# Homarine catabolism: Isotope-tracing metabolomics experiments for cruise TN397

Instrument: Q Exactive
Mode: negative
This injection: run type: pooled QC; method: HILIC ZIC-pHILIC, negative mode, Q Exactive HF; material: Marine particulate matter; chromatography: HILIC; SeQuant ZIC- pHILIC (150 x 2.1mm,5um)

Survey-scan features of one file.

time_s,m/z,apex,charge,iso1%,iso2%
812,160.0509,2.1e5,-,-,-
812,94.0287,2.0e5,-,-,-
812,84.0192,2.0e5,-,-,-
812,108.0557,2.0e5,-,-,-
812,119.0241,2.0e5,-,-,-
812,139.0504,1.7e5,-,-,-
812,98.0349,1.6e5,-,-,-
812,94.0036,1.5e5,-,-,-
812,127.0503,1.4e5,-,-,-
812,123.0190,1.4e5,-,-,-
812,112.0394,1.3e5,-,-,-
812,79.0290,1.2e5,-,-,-
812,178.0616,1.2e5,-,-,-
812,164.0459,1.2e5,-,-,-
812,188.0574,1.1e5,-,-,-
812,61.0270,1.0e5,-,-,-
812,110.0237,1.0e5,-,-,-
812,205.0726,9.7e4,-,-,-
812,176.0824,9.2e4,-,-,-
812,123.0302,8.8e4,-,-,-
812,85.0396,7.9e4,-,-,-
812,97.0032,7.7e4,-,-,-
812,200.0575,6.9e4,-,-,-
812,218.0681,5.1e4,-,-,-
812,223.0735,4.8e4,-,-,-
812,197.0828,4.2e4,-,-,-
813,99.0189,4.0e5,-,-,-
813,73.0158,3.1e5,-,-,-
813,67.0289,2.8e5,-,-,-
813,104.0243,1.5e5,-,-,-
813,158.0465,1.2e5,-,-,-
813,96.0193,6.4e4,-,-,-
813,182.0467,5.7e4,-,-,-
813,192.0775,4.5e4,-,-,-
814,162.0666,3.6e5,-,-,-
814,152.0458,1.8e5,-,-,-
814,88.0029,1.2e5,-,-,-
814,151.0617,1.1e5,-,-,-
814,129.0296,9.5e4,-,-,-
814,101.0346,9.4e4,-,-,-
814,159.0304,8.4e4,-,-,-
814,126.0299,8.3e4,-,-,-
814,99.0553,7.9e4,-,-,-
814,132.0387,7.6e4,-,-,-
814,172.0511,7.0e4,-,-,-
814,180.0773,6.7e4,-,-,-
814,158.0352,6.5e4,-,-,-
814,153.0298,6.3e4,-,-,-
814,255.1000,5.9e4,-,-,-
814,185.0463,5.6e4,-,-,-
814,149.0348,5.4e4,-,-,-
814,124.0587,5.3e4,-,-,-
814,122.0238,5.2e4,-,-,-
814,126.0186,4.3e4,-,-,-
814,220.0838,4.3e4,-,-,-
814,96.0318,3.8e4,-,-,-
815,156.0559,9.7e4,-,-,-
815,176.0460,7.2e4,-,-,-
815,118.0037,6.5e4,-,-,-
815,131.0435,6.2e4,-,-,-
815,157.0115,5.7e4,-,-,-
815,105.0321,3.7e4,-,-,-
815,201.0779,1.2e5,-,-,-
815,164.0822,1.2e5,-,-,-
815,191.0934,1.1e5,-,-,-
815,142.0402,9.0e4,-,-,-
815,154.0614,7.9e4,-,-,-
815,109.0509,6.7e4,-,-,-
815,162.0302,6.4e4,-,-,-
815,229.0844,6.3e4,-,-,-
815,243.0999,5.8e4,-,-,-
815,188.0936,5.8e4,-,-,-
815,149.0825,5.2e4,-,-,-
815,203.0571,4.8e4,-,-,-
816,135.0667,1.2e5,-,-,-
816,61.0041,9.1e4,-,-,-
816,163.0699,4.1e4,-,-,-
817,69.0082,3.4e5,-,-,-
817,177.0776,2.8e5,-,-,-
817,146.0715,2.7e5,-,-,-
817,114.0186,2.1e5,-,-,-
817,137.0347,2.1e5,-,-,-
817,110.0430,1.7e5,-,-,-
817,140.0457,1.7e5,-,-,-
817,160.0621,1.5e5,-,-,-
817,150.0301,1.5e5,-,-,-
817,92.0324,1.4e5,-,-,-
817,108.0386,1.4e5,-,-,-
817,166.0615,1.3e5,-,-,-
817,174.0780,1.1e5,-,-,-
817,191.0570,1.1e5,-,-,-
817,66.0166,8.7e4,-,-,-
817,119.0353,8.4e4,-,-,-
817,155.0356,8.0e4,-,-,-
817,141.0661,7.1e4,-,-,-
817,226.0734,5.7e4,-,-,-
817,152.0822,5.3e4,-,-,-
817,92.0131,4.4e4,-,-,-
817,139.0616,4.2e4,-,-,-
818,144.0559,2.8e5,-,-,-
818,89.0134,2.6e5,-,-,-
818,116.0244,2.3e5,-,-,-
818,173.0826,2.1e5,-,-,-
818,113.0346,2.1e5,-,-,-
818,187.0620,1.9e5,-,-,-
818,202.0731,1.7e5,-,-,-
818,190.0730,1.7e5,-,-,-
818,161.0826,1.6e5,-,-,-
818,173.0462,1.6e5,-,-,-
818,216.0889,1.5e5,-,-,-
818,100.0393,1.4e5,-,-,-
818,165.0775,1.4e5,-,-,-
818,184.0623,1.3e5,-,-,-
818,174.0667,1.1e5,-,-,-
818,213.0892,1.1e5,-,-,-
818,151.0505,9.6e4,-,-,-
818,115.0292,9.3e4,-,-,-
818,228.0889,9.0e4,-,-,-
818,196.0625,8.0e4,-,-,-
818,230.1048,7.9e4,-,-,-
818,141.0296,6.0e4,-,-,-
818,217.0841,5.2e4,-,-,-
818,215.0936,4.8e4,-,-,-
818,237.0892,4.6e4,-,-,-
819,210.0783,1.0e5,-,-,-
819,225.0892,1.0e5,-,-,-
819,143.0354,7.8e4,-,-,-
819,199.0621,6.4e4,-,-,-
819,239.1053,5.4e4,-,-,-
819,256.9466,5.1e4,-,-,-
819,107.0605,4.2e4,-,-,-
820,117.0196,1.5e5,-,-,-
820,61.0368,8.1e4,-,-,-
820,176.0573,6.0e4,-,-,-
820,136.0144,5.4e4,-,-,-
820,189.0414,4.7e4,-,-,-
820,93.0002,3.9e4,-,-,-
820,152.9704,3.9e4,-,-,-
822,162.0778,1.4e5,-,-,-
822,167.0569,6.3e4,-,-,-
822,168.0410,4.0e4,-,-,-
825,200.0938,1.1e5,-,-,-
825,211.0735,8.2e4,-,-,-
825,137.0541,6.5e4,-,-,-
825,155.0456,5.7e4,-,-,-
825,149.0712,5.0e4,-,-,-
826,98.0236,3.3e5,-,-,-
826,137.0460,1.1e5,-,-,-
826,112.0506,6.6e4,-,-,-
826,122.0714,6.4e4,-,-,-
826,123.0666,5.8e4,-,-,-
826,201.0890,4.9e4,-,-,-
826,125.0540,4.3e4,-,-,-
826,207.0885,4.0e4,-,-,-
827,133.0591,1.4e5,-,-,-
827,158.0716,9.3e4,-,-,-
827,214.0811,9.2e4,-,-,-
827,117.0448,7.9e4,-,-,-
827,170.0466,6.0e4,-,-,-
827,172.0704,5.4e4,-,-,-
827,176.0459,4.7e4,-,-,-
827,192.0775,4.3e4,-,-,-
827,84.0273,9.3e4,-,-,-
827,241.0121,5.7e4,-,-,-
827,190.0617,4.9e4,-,-,-
827,114.0551,4.5e4,-,-,-
827,151.0697,4.0e4,-,-,-
828,117.0194,9.7e4,-,-,-
828,85.0396,6.8e4,-,-,-
828,160.0702,6.4e4,-,-,-
828,177.0411,4.6e4,-,-,-
828,164.0572,4.3e4,-,-,-
829,203.0571,3.8e4,-,-,-
831,289.0334,1.0e5,-,-,-
832,180.9576,4.4e4,-,-,-
832,215.0095,4.3e4,-,-,-
834,61.0271,8.0e4,-,-,-
834,227.0577,3.7e4,-,-,-
835,179.0555,2.5e5,-,-,-
835,100.9845,1.3e5,-,-,-
836,80.0243,5.3e4,-,-,-
836,61.0057,5.3e4,-,-,-
836,164.0652,4.1e4,-,-,-
839,132.9834,3.9e5,-,-,-
839,192.9720,5.8e4,-,-,-
839,135.9701,4.3e4,-,-,-
839,160.9536,4.0e4,-,-,-
840,61.0173,4.1e5,-,-,-
840,140.9647,1.3e5,-,-,-
840,134.9810,1.2e5,-,-,-
840,122.0349,3.4e5,-,-,-
840,61.0014,2.9e5,-,-,-
841,66.0085,3.8e5,-,-,-
841,95.0240,3.6e5,-,-,-
841,107.0240,2.9e5,-,-,-
841,65.9974,2.4e5,-,-,-
841,175.0619,2.2e5,-,-,-
841,138.0664,1.6e5,-,-,-
841,140.0457,1.0e5,-,-,-
841,152.0457,1.0e5,-,-,-
841,79.0290,6.2e4,-,-,-
841,165.0774,5.3e4,-,-,-
841,85.0396,5.1e4,-,-,-
841,80.0107,4.2e4,-,-,-
841,191.0571,4.2e4,-,-,-
841,141.0297,3.7e4,-,-,-
842,61.0267,8.3e4,-,-,-
842,102.0550,6.7e4,-,-,-
842,115.0026,4.4e4,-,-,-
845,165.0188,3.7e4,-,-,-
846,190.9743,1.4e5,-,-,-
846,214.0809,9.5e4,-,-,-
848,134.0351,4.3e5,-,-,-
848,130.0401,3.8e5,-,-,-
848,163.0618,3.7e5,-,-,-
848,107.0240,3.3e5,-,-,-
848,171.0670,2.9e5,-,-,-
848,93.0083,2.8e5,-,-,-
848,150.0665,2.6e5,-,-,-
848,147.0668,2.0e5,-,-,-
848,125.0347,1.8e5,-,-,-
848,134.0715,1.3e5,-,-,-
848,150.0301,7.6e4,-,-,-
848,151.0617,6.8e4,-,-,-
848,116.0343,5.1e4,-,-,-
848,96.0445,4.7e4,-,-,-
848,117.0448,3.8e4,-,-,-
850,200.9862,5.9e4,-,-,-
850,211.9120,5.0e4,-,-,-
850,152.9704,4.3e4,-,-,-
851,172.9762,8.7e4,-,-,-
851,156.9424,4.6e4,-,-,-
852,168.9806,1.1e5,-,-,-
852,206.9521,8.9e4,-,-,-
852,198.9558,4.5e4,-,-,-
853,132.9834,4.0e5,-,-,-
854,138.0662,1.1e5,-,-,-
854,259.0227,8.1e4,-,-,-
855,157.1226,1.5e5,-,-,-
856,75.9934,2.3e5,-,-,-
856,148.0622,5.2e4,-,-,-
856,193.0728,5.0e4,-,-,-
857,76.9902,2.5e5,-,-,-
857,148.9610,2.0e5,-,-,-
857,61.0270,9.2e4,-,-,-
858,133.9842,1.1e5,-,-,-
859,223.0459,6.9e4,-,-,-
859,191.9751,5.7e4,-,-,-
860,96.0193,6.1e4,-,-,-
860,225.0891,5.1e4,-,-,-
860,199.1700,4.3e4,-,-,-
860,228.0697,4.2e4,-,-,-
861,140.9647,1.2e5,-,-,-
861,214.0805,9.4e4,-,-,-
862,89.0134,1.4e5,-,-,-
863,100.0029,6.8e4,-,-,-
863,94.0036,6.6e4,-,-,-
863,200.0938,4.1e4,-,-,-
863,99.0077,4.0e4,-,-,-
864,188.0574,5.5e4,-,-,-
864,158.0716,5.5e4,-,-,-
864,121.0591,4.9e4,-,-,-
864,211.9121,4.8e4,-,-,-
865,210.0593,9.6e4,-,-,-
865,148.0620,5.4e4,-,-,-
865,283.6373,4.6e4,-,-,-
865,212.2363,4.5e4,-,-,-
865,115.0139,4.2e4,-,-,-
866,84.0192,1.2e5,-,-,-
866,140.0457,8.1e4,-,-,-
866,150.0301,6.1e4,-,-,-
867,66.0085,4.1e5,-,-,-
867,133.0510,4.0e5,-,-,-
867,130.0401,3.9e5,-,-,-
867,157.0512,3.9e5,-,-,-
867,123.0554,3.9e5,-,-,-
867,118.0400,3.9e5,-,-,-
867,121.0509,3.8e5,-,-,-
867,124.0506,3.6e5,-,-,-
867,90.0086,3.3e5,-,-,-
867,97.0396,3.2e5,-,-,-
867,171.0670,3.1e5,-,-,-
867,150.0665,3.0e5,-,-,-
867,108.0192,3.0e5,-,-,-
867,93.0083,2.5e5,-,-,-
867,175.0619,2.4e5,-,-,-
867,147.0668,2.2e5,-,-,-
867,138.0664,2.0e5,-,-,-
867,116.0244,2.0e5,-,-,-
867,177.0776,1.9e5,-,-,-
867,162.0666,1.8e5,-,-,-
867,149.0461,1.7e5,-,-,-
867,125.0346,1.6e5,-,-,-
867,189.0777,1.6e5,-,-,-
867,172.0622,1.6e5,-,-,-
867,134.0714,1.5e5,-,-,-
867,137.0347,1.5e5,-,-,-
867,119.0240,1.4e5,-,-,-
867,146.0715,1.4e5,-,-,-
867,160.0509,1.4e5,-,-,-
867,187.0620,1.3e5,-,-,-
867,202.0732,1.3e5,-,-,-
867,135.0555,1.3e5,-,-,-
867,173.0462,1.2e5,-,-,-
867,184.0624,1.1e5,-,-,-
867,166.0616,1.1e5,-,-,-
867,120.0193,1.1e5,-,-,-
867,173.0826,1.1e5,-,-,-
867,178.0616,9.4e4,-,-,-
867,164.0459,9.0e4,-,-,-
867,123.0190,9.0e4,-,-,-
867,135.0667,8.7e4,-,-,-
867,158.0465,8.7e4,-,-,-
867,190.0729,8.0e4,-,-,-
867,98.0349,7.8e4,-,-,-
867,160.0621,7.6e4,-,-,-
867,179.0569,7.6e4,-,-,-
867,135.0302,7.3e4,-,-,-
867,137.0459,6.9e4,-,-,-
867,201.0779,6.9e4,-,-,-
867,183.0671,6.9e4,-,-,-
867,143.0354,6.8e4,-,-,-
867,216.0890,6.6e4,-,-,-
867,93.0447,6.2e4,-,-,-
867,165.0775,5.5e4,-,-,-
867,167.0568,5.3e4,-,-,-
867,158.0352,4.7e4,-,-,-
867,159.0669,2.7e5,-,-,-
867,186.0780,1.7e5,-,-,-
867,141.0007,9.7e4,-,-,-
867,93.0196,6.8e4,-,-,-
868,73.0158,1.5e5,-,-,-
869,101.0597,2.6e5,-,-,-
869,87.0076,1.9e5,-,-,-
870,73.0283,3.1e5,-,-,-
870,184.0068,2.8e5,-,-,-
870,137.9398,2.3e5,-,-,-
876,124.0658,3.0e5,-,-,-
879,81.9520,3.4e5,-,-,-
884,89.0233,2.9e5,-,-,-
887,232.8744,3.3e5,-,-,-
888,73.0283,4.0e5,-,-,-
888,121.0285,2.6e5,-,-,-
889,86.0236,4.0e5,-,-,-
889,110.0348,2.1e5,-,-,-
889,117.0183,1.8e5,-,-,-
890,61.1153,4.3e5,-,-,-
891,115.0391,2.4e5,-,-,-
891,61.0270,1.8e5,-,-,-
894,75.0076,4.2e5,-,-,-
894,124.0506,1.8e5,-,-,-
895,138.9367,2.7e5,-,-,-
897,154.9648,1.4e5,-,-,-
898,215.0740,1.7e5,-,-,-
898,111.0189,8.5e4,-,-,-
900,95.9791,2.1e5,-,-,-
900,61.0275,9.3e4,-,-,-
901,107.0352,4.1e5,-,-,-
901,92.0243,2.9e5,-,-,-
901,82.0287,2.3e5,-,-,-
901,111.0553,2.2e5,-,-,-
901,138.0188,1.1e5,-,-,-
901,100.0393,7.2e4,-,-,-
901,113.0346,6.9e4,-,-,-
901,101.0346,6.7e4,-,-,-
902,95.0240,1.8e5,-,-,-
902,105.0448,1.6e5,-,-,-
902,123.0553,1.6e5,-,-,-
902,148.0508,1.6e5,-,-,-
902,120.0557,1.3e5,-,-,-
902,133.0510,9.7e4,-,-,-
902,96.0080,6.2e4,-,-,-
902,137.0347,4.9e4,-,-,-
906,191.0192,2.3e5,-,-,-
906,184.9757,1.4e5,-,-,-
909,283.2644,1.2e5,-,-,-
909,211.9119,6.6e4,-,-,-
910,107.0352,3.4e5,-,-,-
910,145.0509,1.2e5,-,-,-
910,136.0507,9.7e4,-,-,-
910,130.0401,8.7e4,-,-,-
910,118.0401,6.6e4,-,-,-
910,125.0346,5.0e4,-,-,-
912,129.0548,7.6e4,-,-,-
912,80.0107,3.8e4,-,-,-
913,72.9919,4.5e4,-,-,-
913,133.0132,3.7e4,-,-,-
914,128.9670,1.7e5,-,-,-
919,94.9631,4.5e4,-,-,-
920,116.9275,1.7e5,-,-,-
921,210.9080,4.6e4,-,-,-
921,237.1243,4.4e4,-,-,-
923,214.0802,8.8e4,-,-,-
923,158.0158,4.1e4,-,-,-
925,92.0243,2.6e5,-,-,-
925,68.0129,2.4e5,-,-,-
925,65.0133,2.4e5,-,-,-
925,81.0447,1.5e5,-,-,-
925,82.0287,1.5e5,-,-,-
925,95.0240,1.5e5,-,-,-
